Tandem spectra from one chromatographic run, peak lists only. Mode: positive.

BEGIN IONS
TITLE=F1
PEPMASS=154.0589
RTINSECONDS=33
80.0509 9
86.0905 2
108.0442 100
109.0480 12
120.0787 3
121.0580 3
136.0387 22
END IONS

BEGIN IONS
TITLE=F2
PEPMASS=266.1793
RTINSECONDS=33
112.1137 15
117.0325 13
123.0430 100
124.0486 14
136.0614 57
145.0287 22
149.0604 12
165.0555 14
177.0546 19
222.1140 37
END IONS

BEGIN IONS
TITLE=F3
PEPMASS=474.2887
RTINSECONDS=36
123.0399 7
163.0385 3
165.0548 9
166.0592 3
177.0566 3
222.1126 100
223.1167 18
236.1275 4
310.2102 6
339.2281 5
END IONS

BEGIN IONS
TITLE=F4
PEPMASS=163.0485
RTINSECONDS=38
91.0583 6
104.0542 9
115.0545 45
116.0521 7
117.0584 28
128.0545 8
142.0676 9
143.0734 47
144.0811 100
145.0845 24
END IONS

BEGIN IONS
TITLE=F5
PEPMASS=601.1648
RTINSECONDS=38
184.1683 27
279.0312 27
311.0461 38
313.0689 38
339.2216 21
355.2218 19
431.0740 68
449.0836 100
450.0797 31
451.0940 19
END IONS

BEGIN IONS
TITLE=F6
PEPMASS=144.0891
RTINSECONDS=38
90.0463 6
91.0539 18
115.0539 100
116.0549 18
117.0572 57
118.0596 11
118.0763 9
127.0558 19
134.0625 7
142.0651 22
END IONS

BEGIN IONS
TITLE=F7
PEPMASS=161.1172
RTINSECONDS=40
91.0512 7
115.0535 42
116.0502 6
117.0682 36
118.0617 8
142.0687 6
143.0734 68
144.0805 100
145.0821 13
155.0592 13
END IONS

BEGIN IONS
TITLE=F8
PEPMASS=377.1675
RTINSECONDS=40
133.9708 12
144.0804 7
172.0852 13
216.0780 20
243.0864 100
244.0905 16
335.1421 8
335.1711 10
355.1944 14
359.1296 8
END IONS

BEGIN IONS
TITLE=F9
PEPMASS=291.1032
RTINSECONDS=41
119.0489 22
123.0441 74
139.0388 100
140.0408 13
143.0519 15
147.0447 58
161.0603 50
179.0659 11
189.0568 18
207.0678 18
END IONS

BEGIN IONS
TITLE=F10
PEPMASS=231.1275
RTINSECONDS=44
130.0681 24
143.0718 69
144.0790 11
154.0616 9
156.0813 13
157.0888 15
158.0961 100
159.0994 9
168.0792 21
169.0847 13
END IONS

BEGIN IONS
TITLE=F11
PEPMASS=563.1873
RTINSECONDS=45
107.0482 42
119.0490 38
139.0387 46
147.0443 100
189.0558 36
231.0652 48
255.0652 39
273.0764 44
275.0551 31
287.0558 52
END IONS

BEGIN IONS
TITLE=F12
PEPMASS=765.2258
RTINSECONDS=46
115.0371 9
317.0850 10
325.0336 9
331.0976 12
463.1412 100
464.1446 26
465.1481 7
602.0113 6
695.9691 8
721.9655 6
END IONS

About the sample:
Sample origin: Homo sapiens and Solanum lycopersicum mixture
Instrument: maXis
Sample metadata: material: mixture of human serum (NIST SRM 1950), human fecal extracts and tomato seedling extract; extract: 70/30 methanol/water, SPE Oasis HLB; serum percent: 0
Dataset: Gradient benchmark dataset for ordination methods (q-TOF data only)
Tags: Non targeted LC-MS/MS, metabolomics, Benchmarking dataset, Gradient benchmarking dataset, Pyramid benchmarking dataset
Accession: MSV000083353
